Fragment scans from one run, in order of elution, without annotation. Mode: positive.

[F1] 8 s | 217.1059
    217.104 : 100
    200.105 : 4
    199.103 : 2
    199.093 : 2
    199.036 : 4
    176.010 : 2
    175.988 : 3
    158.013 : 43
    157.023 : 4
    157.015 : 6
    133.970 : 2
    111.043 : 4
    98.975 : 33
    97.989 : 4

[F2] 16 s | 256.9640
    215.140 : 8
    215.132 : 17
    214.944 : 5
    196.977 : 7
    196.939 : 7
    196.907 : 6
    173.123 : 100
    164.071 : 10
    154.929 : 10
    131.077 : 33
    112.918 : 7
    102.089 : 6
    98.973 : 38
    89.032 : 17

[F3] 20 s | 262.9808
    246.131 : 8
    203.104 : 8
    203.069 : 38
    203.040 : 15
    185.011 : 5
    180.972 : 27
    162.000 : 16
    143.049 : 28
    143.013 : 35
    128.947 : 4
    104.988 : 100
    102.965 : 4
    101.006 : 35
    82.997 : 8

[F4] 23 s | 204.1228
    187.090 : 60
    169.959 : 7
    169.080 : 100
    162.943 : 8
    151.070 : 39
    141.085 : 18
    127.951 : 6
    123.077 : 60
    114.088 : 7
    105.066 : 6
    95.082 : 24
    81.068 : 12
    80.945 : 7
    79.053 : 6

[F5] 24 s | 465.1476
    465.146 : 17
    301.140 : 100
    186.994 : 17
    104.992 : 5

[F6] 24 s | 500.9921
    500.989 : 96
    433.004 : 26
    418.987 : 48
    358.968 : 4
    350.996 : 8
    337.051 : 2
    336.982 : 11
    299.005 : 2
    268.998 : 100
    255.057 : 5
    254.980 : 44
    186.994 : 54
    172.980 : 5
    104.992 : 16

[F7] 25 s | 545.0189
    545.016 : 100
    463.013 : 42
    433.007 : 9
    381.083 : 11
    381.014 : 9
    320.930 : 3
    299.092 : 5
    299.008 : 84
    269.033 : 5
    268.998 : 12
    217.079 : 8
    217.002 : 6
    186.995 : 6
    135.001 : 36

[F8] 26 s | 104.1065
    104.108 : 100
    60.083 : 20
    59.075 : 2
    58.067 : 14

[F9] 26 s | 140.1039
    140.104 : 100
    123.096 : 2
    112.070 : 4
    111.066 : 13
    98.975 : 42
    96.080 : 8
    84.046 : 1
    71.954 : 5
    71.950 : 1
    54.987 : 7

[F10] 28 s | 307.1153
    307.115 : 100
    263.017 : 9
    261.111 : 2
    249.182 : 2
    247.145 : 2
    247.087 : 2
    247.002 : 3
    244.930 : 3
    225.116 : 2
    225.101 : 2
    225.047 : 2
    224.957 : 2
    121.027 : 2
    104.991 : 3

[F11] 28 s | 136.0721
    136.072 : 100
    109.009 : 10

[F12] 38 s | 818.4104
    818.411 : 43
    432.238 : 58
    415.210 : 100
    404.207 : 18
    387.180 : 28
    281.136 : 5
    135.081 : 2
    119.086 : 8

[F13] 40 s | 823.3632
    823.358 : 45
    437.192 : 100
    409.160 : 28

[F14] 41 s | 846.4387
    846.435 : 35
    432.235 : 54
    415.210 : 100
    281.137 : 5
    135.080 : 2
    119.086 : 7

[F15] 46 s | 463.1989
    463.197 : 100
    446.124 : 2
    430.087 : 1
    380.949 : 1
    301.137 : 2
    296.871 : 1
    59.063 : 23

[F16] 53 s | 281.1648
    281.162 : 36
    207.091 : 21
    206.090 : 9
    151.028 : 100
    150.026 : 80
    149.022 : 52
    123.034 : 2
    122.032 : 3
    121.032 : 3
    57.071 : 3

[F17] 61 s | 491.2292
    491.232 : 100
    456.346 : 4
    430.947 : 3
    430.871 : 5
    405.964 : 2
    387.838 : 1
    350.864 : 1
    137.103 : 1
    128.945 : 1
    123.038 : 3
    59.063 : 26

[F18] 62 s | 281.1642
    281.163 : 33
    207.090 : 23
    206.087 : 8
    205.086 : 6
    151.027 : 100
    150.026 : 68
    149.023 : 55
    123.033 : 4
    121.034 : 3

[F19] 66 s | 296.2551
    296.255 : 23
    279.159 : 29
    205.085 : 21
    149.023 : 100
    121.028 : 2

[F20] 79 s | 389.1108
    389.113 : 35
    371.109 : 7
    355.068 : 16
    345.023 : 12
    297.082 : 60
    281.053 : 94
    265.033 : 8
    263.019 : 9
    248.987 : 7
    223.064 : 100
    207.032 : 97
    191.003 : 8
    149.044 : 23
    111.092 : 9

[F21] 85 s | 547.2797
    547.279 : 100
    530.376 : 8
    530.256 : 1
    486.966 : 1
    404.237 : 1
    382.905 : 1
    291.228 : 1
    269.206 : 1
    133.088 : 1
    119.083 : 1
    59.062 : 12

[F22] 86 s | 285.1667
    285.169 : 100
    267.195 : 10
    267.168 : 5
    243.147 : 9
    229.108 : 14
    201.127 : 3
    184.093 : 10
    181.015 : 13
    173.046 : 6
    155.030 : 15
    142.085 : 23
    100.037 : 5
    88.110 : 5
    59.063 : 6

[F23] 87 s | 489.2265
    489.226 : 100
    444.976 : 3
    429.259 : 2
    429.000 : 4
    383.143 : 4
    369.215 : 2
    369.177 : 17
    301.136 : 7
    249.110 : 4
    229.081 : 3
    181.056 : 2
    119.048 : 9
    105.070 : 27
    59.063 : 4

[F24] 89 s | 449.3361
    449.335 : 100
    414.117 : 1
    344.873 : 3
    301.143 : 1
    171.156 : 1
    88.113 : 4
    59.063 : 33

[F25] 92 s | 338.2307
    280.092 : 7
    279.157 : 7
    278.905 : 2
    246.190 : 4
    171.141 : 2
    149.024 : 6
    60.083 : 19
    60.064 : 18
    59.062 : 100

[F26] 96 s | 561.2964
    561.295 : 100
    544.394 : 1
    501.106 : 1
    283.224 : 4
    283.125 : 1
    59.063 : 10

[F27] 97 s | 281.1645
    281.164 : 37
    207.090 : 20
    206.089 : 13
    205.091 : 4
    205.080 : 5
    198.090 : 3
    160.999 : 2
    151.027 : 100
    150.026 : 83
    149.022 : 63
    123.030 : 4
    121.027 : 2
    95.041 : 2

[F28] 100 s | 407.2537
    407.256 : 100
    390.279 : 4
    390.110 : 6
    347.157 : 4
    346.972 : 4
    344.881 : 8
    301.140 : 21
    282.050 : 5
    253.248 : 8
    224.067 : 6
    155.009 : 23
    129.101 : 16
    129.052 : 6
    87.055 : 5

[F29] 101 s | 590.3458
    590.347 : 100
    573.399 : 16
    530.176 : 1
    528.222 : 2
    510.440 : 5
    493.407 : 2
    447.255 : 3
    441.318 : 1
    427.298 : 2
    291.231 : 4
    247.204 : 2
    177.112 : 1
    133.087 : 2
    88.113 : 22

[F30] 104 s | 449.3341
    449.338 : 100
    414.301 : 1
    171.148 : 2
    88.114 : 4
    59.062 : 42

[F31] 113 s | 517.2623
    517.259 : 100
    458.285 : 6
    456.952 : 2
    397.215 : 2
    397.168 : 2
    383.177 : 3
    328.305 : 2
    307.119 : 2
    301.146 : 2
    293.094 : 2
    239.092 : 3
    133.065 : 5
    119.084 : 22
    105.070 : 2

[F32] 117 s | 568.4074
    568.407 : 14
    510.354 : 100
    492.342 : 7
    184.072 : 12
    104.106 : 2

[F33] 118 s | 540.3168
    540.319 : 100
    532.336 : 15
    523.439 : 3
    505.102 : 6
    492.265 : 6
    489.224 : 14
    261.108 : 3
    203.010 : 4
    104.106 : 15
    59.067 : 1

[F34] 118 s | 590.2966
    590.297 : 100
    573.396 : 5
    533.340 : 2
    532.339 : 92
    473.267 : 35
    104.114 : 2
    104.106 : 2

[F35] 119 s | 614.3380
    614.338 : 98
    554.318 : 10
    532.338 : 100
    473.265 : 43
    451.219 : 27
    327.291 : 2
    104.107 : 4

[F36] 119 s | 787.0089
    787.009 : 23
    532.337 : 100
    473.264 : 19

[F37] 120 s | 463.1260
    446.117 : 6
    445.122 : 8
    430.087 : 8
    429.090 : 12
    371.102 : 35
    355.071 : 36
    341.018 : 9
    297.083 : 51
    281.050 : 100
    241.073 : 5
    223.062 : 51
    207.029 : 43
    167.063 : 5
    149.047 : 6

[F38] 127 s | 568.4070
    568.406 : 23
    510.356 : 100
    492.350 : 5
    184.073 : 12
    104.108 : 2

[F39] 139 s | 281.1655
    281.164 : 39
    207.093 : 25
    206.089 : 7
    205.086 : 7
    151.028 : 100
    150.026 : 69
    149.023 : 63
    123.032 : 4
    122.030 : 5
    121.029 : 3

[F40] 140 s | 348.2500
    348.253 : 100
    331.302 : 31
    331.286 : 28
    330.999 : 16
    313.265 : 25
    281.248 : 4
    262.865 : 6
    252.995 : 17
    176.986 : 7
    141.075 : 6
    137.130 : 3
    136.059 : 3
    113.058 : 17
    98.983 : 13

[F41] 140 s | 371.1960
    371.193 : 100
    310.949 : 5
    268.968 : 4
    268.259 : 2
    259.188 : 11
    166.953 : 5
    129.053 : 9
    128.957 : 9
    111.044 : 8
    101.059 : 5
    59.063 : 51
    57.073 : 4

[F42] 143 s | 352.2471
    352.249 : 80
    335.293 : 9
    335.215 : 3
    279.094 : 4
    74.098 : 100
    59.062 : 4

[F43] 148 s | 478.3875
    478.388 : 94
    476.878 : 4
    461.306 : 2
    461.250 : 3
    460.258 : 2
    443.231 : 2
    377.131 : 3
    297.174 : 3
    167.994 : 3
    88.113 : 100

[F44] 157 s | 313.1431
    313.148 : 69
    296.180 : 4
    295.227 : 2
    281.246 : 3
    271.940 : 4
    239.070 : 4
    205.086 : 34
    149.022 : 100
    91.055 : 68

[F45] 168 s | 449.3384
    449.335 : 100
    171.146 : 1
    88.115 : 2
    59.063 : 46

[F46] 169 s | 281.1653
    281.163 : 37
    207.090 : 22
    206.088 : 9
    205.085 : 4
    151.027 : 100
    150.026 : 73
    149.023 : 48
    123.034 : 3
    122.032 : 2
    121.027 : 3

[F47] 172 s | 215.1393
    198.079 : 14
    197.118 : 12
    174.006 : 12
    173.126 : 71
    173.090 : 26
    154.976 : 88
    131.969 : 13
    131.961 : 15
    131.081 : 53
    123.080 : 10
    113.950 : 100
    89.035 : 18
    71.941 : 10
    59.063 : 10

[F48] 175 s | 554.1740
    554.176 : 30
    537.149 : 10
    519.138 : 5
    445.119 : 2
    429.090 : 2
    371.101 : 100
    355.069 : 68
    341.016 : 3
    297.083 : 5
    281.051 : 18
    266.999 : 15
    223.062 : 22
    207.031 : 7

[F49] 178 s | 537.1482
    537.150 : 18
    519.141 : 4
    476.880 : 5
    474.891 : 10
    432.866 : 8
    416.930 : 4
    396.861 : 4
    372.948 : 8
    371.103 : 100
    355.068 : 73
    281.047 : 18
    267.004 : 12
    266.993 : 5
    223.064 : 13

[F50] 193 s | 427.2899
    409.292 : 12
    409.275 : 24
    368.289 : 100
    368.276 : 19
    367.287 : 38
    344.989 : 15
    293.230 : 41
    185.122 : 22
    183.132 : 16
    175.044 : 100
    157.035 : 29
    149.021 : 10
    105.030 : 41
    59.067 : 6

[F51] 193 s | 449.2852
    449.286 : 36
    389.292 : 4
    389.271 : 6
    389.256 : 11
    367.281 : 100
    315.236 : 8
    104.993 : 8
    59.063 : 88

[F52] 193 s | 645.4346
    645.435 : 24
    367.283 : 11
    301.141 : 100

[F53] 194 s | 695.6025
    695.598 : 38
    580.536 : 38
    579.543 : 3
    351.306 : 100
    350.302 : 3

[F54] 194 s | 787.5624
    787.557 : 100
    727.537 : 28
    695.520 : 3
    653.511 : 8
    635.490 : 6
    443.267 : 69
    401.252 : 3
    383.248 : 7
    309.209 : 13

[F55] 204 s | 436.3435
    436.340 : 100
    419.375 : 5
    419.326 : 7
    419.234 : 3
    395.105 : 3
    391.286 : 37
    377.124 : 10
    279.152 : 3
    261.141 : 3
    261.042 : 4
    235.061 : 2
    217.054 : 4
    167.033 : 5
    149.022 : 28

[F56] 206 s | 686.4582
    686.462 : 14
    408.309 : 3
    391.284 : 100
    279.159 : 37
    261.149 : 4
    205.084 : 9
    167.034 : 8
    149.022 : 34
    113.132 : 2

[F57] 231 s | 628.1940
    628.193 : 85
    611.169 : 7
    593.155 : 9
    445.120 : 28
    429.087 : 14
    371.101 : 100
    355.070 : 84
    341.018 : 16
    297.082 : 8
    281.051 : 16
    266.998 : 15
    241.074 : 4
    223.063 : 23
    207.031 : 4

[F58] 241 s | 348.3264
    348.325 : 100
    331.319 : 2
    331.283 : 9
    331.177 : 2
    331.000 : 7
    313.273 : 15
    281.246 : 2
    252.996 : 2
    239.234 : 3
    176.985 : 2
    113.059 : 4
    112.074 : 2
    98.984 : 3
    86.097 : 3

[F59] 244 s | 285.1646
    285.165 : 100
    267.195 : 8
    240.163 : 3
    229.096 : 12
    226.991 : 8
    225.163 : 8
    199.027 : 18
    181.014 : 14
    155.027 : 16
    142.085 : 12
    137.095 : 4
    84.081 : 3
    71.062 : 3
    59.063 : 3

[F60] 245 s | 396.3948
    396.390 : 100
    361.353 : 5
    355.236 : 3
    351.344 : 7
    295.192 : 10
    295.177 : 4
    149.026 : 4
    118.121 : 10
    118.090 : 4
    118.082 : 2
    59.062 : 96

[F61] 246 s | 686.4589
    686.459 : 9
    408.307 : 3
    391.284 : 100
    279.159 : 40
    261.146 : 4
    205.083 : 9
    167.033 : 7
    149.023 : 30
    113.132 : 3

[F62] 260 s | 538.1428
    538.145 : 42
    521.119 : 48
    503.108 : 10
    415.035 : 3
    299.061 : 19
    297.083 : 13
    281.051 : 81
    225.041 : 3
    223.063 : 100
    207.032 : 35

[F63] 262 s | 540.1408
    540.140 : 100
    523.115 : 86
    505.109 : 23
    301.061 : 12
    299.069 : 19
    283.049 : 64
    282.049 : 21
    281.053 : 47
    225.061 : 63
    224.065 : 27
    223.063 : 79
    209.029 : 21
    208.031 : 11
    207.032 : 29

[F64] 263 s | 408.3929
    408.394 : 4
    391.283 : 70
    279.158 : 11
    261.148 : 4
    167.033 : 15
    149.022 : 100
    113.133 : 3
    71.086 : 3

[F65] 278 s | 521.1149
    521.112 : 68
    503.096 : 24
    502.892 : 12
    476.948 : 13
    460.934 : 14
    458.945 : 23
    424.905 : 15
    400.937 : 21
    344.886 : 14
    299.060 : 14
    297.077 : 16
    281.052 : 100
    223.062 : 67
    207.033 : 30

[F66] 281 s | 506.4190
    506.420 : 100
    489.308 : 16
    471.218 : 2
    433.246 : 3
    377.190 : 4
    321.111 : 2
    301.137 : 2
    265.061 : 2
    116.145 : 6
    116.105 : 2
    88.112 : 72

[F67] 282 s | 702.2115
    702.211 : 100
    667.175 : 12
    519.138 : 3
    445.118 : 40
    429.086 : 39
    371.100 : 53
    355.068 : 51
    341.017 : 22
    315.092 : 3
    297.081 : 9
    281.051 : 13
    266.999 : 8
    223.062 : 12
    207.031 : 3

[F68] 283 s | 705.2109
    705.210 : 100
    670.176 : 11
    448.117 : 13
    447.119 : 9
    432.085 : 11
    431.085 : 9
    430.089 : 8
    374.099 : 11
    373.099 : 13
    372.101 : 13
    371.102 : 7
    358.066 : 10
    357.068 : 12
    356.070 : 11

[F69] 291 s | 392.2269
    280.162 : 9
    279.159 : 5
    262.151 : 3
    168.037 : 7
    167.033 : 14
    150.026 : 51
    149.023 : 100
    113.133 : 3
    71.087 : 4
    57.072 : 2

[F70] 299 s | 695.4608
    695.462 : 47
    580.537 : 100
    579.535 : 3
    71.062 : 3

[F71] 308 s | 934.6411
    934.638 : 100
    861.548 : 2
    805.485 : 6
    749.421 : 17
    731.416 : 6
    693.363 : 11
    675.350 : 4
    639.427 : 2
    637.299 : 6
    619.291 : 2
    581.238 : 4
    527.299 : 7
    471.237 : 3
    415.174 : 2

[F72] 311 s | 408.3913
    408.393 : 4
    391.284 : 79
    279.159 : 12
    261.148 : 4
    167.033 : 16
    149.023 : 100
    113.131 : 3
    71.087 : 3

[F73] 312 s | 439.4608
    439.461 : 99
    430.841 : 3
    421.336 : 8
    404.251 : 2
    398.298 : 21
    379.158 : 3
    379.129 : 10
    357.162 : 3
    352.352 : 25
    240.152 : 3
    173.039 : 5
    102.125 : 6
    88.113 : 100
    59.062 : 8

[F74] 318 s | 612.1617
    612.163 : 100
    595.135 : 24
    373.081 : 8
    371.102 : 7
    355.069 : 86
    299.062 : 10
    297.082 : 56
    281.050 : 85
    266.999 : 7
    223.063 : 26
    207.031 : 11

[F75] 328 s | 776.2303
    776.232 : 100
    741.194 : 17
    519.140 : 5
    503.107 : 16
    445.120 : 23
    429.089 : 20
    389.112 : 3
    371.101 : 39
    355.070 : 33
    341.018 : 12
    297.082 : 6
    281.051 : 15
    266.998 : 4
    223.063 : 6

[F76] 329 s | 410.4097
    410.410 : 100
    393.307 : 5
    393.288 : 38
    392.152 : 6
    382.405 : 8
    281.175 : 4
    262.148 : 12
    169.037 : 6
    167.030 : 6
    151.027 : 15
    150.025 : 20
    149.022 : 37
    132.139 : 32
    59.062 : 36

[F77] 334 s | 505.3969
    505.397 : 100
    503.776 : 1
    496.868 : 6
    488.367 : 2
    445.172 : 1
    435.281 : 2
    392.304 : 1
    301.146 : 1
    243.150 : 1
    149.023 : 1
    123.041 : 4
    115.086 : 4
    59.063 : 24

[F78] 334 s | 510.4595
    510.462 : 100
    493.477 : 1
    492.353 : 2
    469.336 : 13
    452.398 : 3
    223.099 : 1
    184.068 : 3
    120.033 : 1
    119.027 : 1
    104.107 : 1
    59.063 : 18

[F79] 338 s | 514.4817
    514.477 : 100
    497.471 : 6
    497.450 : 7
    497.402 : 7
    497.377 : 6
    497.264 : 7
    479.444 : 4
    461.316 : 3
    433.348 : 3
    413.264 : 30
    301.146 : 4
    181.050 : 3
    113.060 : 4
    88.113 : 65

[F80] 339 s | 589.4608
    589.461 : 100
    572.465 : 1
    572.301 : 1
    572.271 : 1
    554.379 : 1
    545.166 : 2
    529.219 : 1
    529.183 : 2
    516.225 : 2
    460.176 : 3
    444.298 : 1
    413.258 : 1
    311.250 : 3
    59.063 : 8

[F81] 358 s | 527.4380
    527.436 : 100
    518.881 : 1
    510.412 : 5
    413.252 : 4
    381.305 : 1
    133.083 : 1
    89.063 : 2
    80.053 : 1
    59.062 : 17

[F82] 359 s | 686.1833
    686.181 : 100
    669.159 : 4
    429.090 : 7
    391.286 : 10
    373.072 : 3
    371.099 : 71
    355.070 : 71
    341.019 : 3
    297.083 : 6
    281.051 : 14
    279.158 : 4
    266.997 : 10
    223.066 : 8
    149.025 : 3

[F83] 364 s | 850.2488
    850.250 : 100
    815.213 : 12
    577.126 : 2
    519.139 : 2
    503.109 : 4
    445.120 : 13
    429.089 : 10
    371.100 : 24
    355.068 : 28
    341.018 : 6
    297.082 : 2
    281.052 : 6
    266.997 : 2
    223.063 : 2

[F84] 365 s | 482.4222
    482.415 : 100
    465.395 : 68
    441.296 : 24
    414.266 : 3
    283.177 : 3
    213.112 : 11
    211.111 : 5
    210.112 : 3
    195.101 : 31
    167.106 : 9
    151.111 : 9
    149.096 : 11
    107.085 : 4
    59.062 : 3

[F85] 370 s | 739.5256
    737.213 : 2
    680.499 : 100
    556.506 : 53

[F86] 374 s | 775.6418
    775.643 : 18
    717.589 : 100
    184.073 : 20

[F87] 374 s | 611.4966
    611.490 : 53
    594.439 : 59
    555.298 : 100
    499.236 : 88
    499.219 : 43
    443.166 : 39
    387.100 : 3
    356.069 : 3
    59.062 : 4

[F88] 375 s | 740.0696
    740.071 : 17
    737.205 : 2
    681.504 : 18
    680.499 : 100
    557.503 : 9
    556.503 : 68

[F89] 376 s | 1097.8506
    1097.845 : 96
    739.618 : 6
    739.574 : 100
    680.510 : 11
    680.476 : 3

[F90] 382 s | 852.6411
    814.482 : 5
    792.509 : 28
    791.497 : 4
    789.497 : 5
    789.467 : 4
    765.564 : 5
    764.534 : 5
    751.573 : 7
    751.534 : 6
    739.579 : 3
    580.541 : 7
    579.581 : 5
    579.532 : 100
    272.976 : 6

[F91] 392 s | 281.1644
    281.163 : 22
    207.093 : 21
    206.090 : 9
    205.083 : 4
    151.028 : 100
    150.027 : 76
    149.022 : 50
    123.034 : 4
    122.034 : 3
    121.029 : 4

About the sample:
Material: lipid standards
Run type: standard
Method: positive mode
Data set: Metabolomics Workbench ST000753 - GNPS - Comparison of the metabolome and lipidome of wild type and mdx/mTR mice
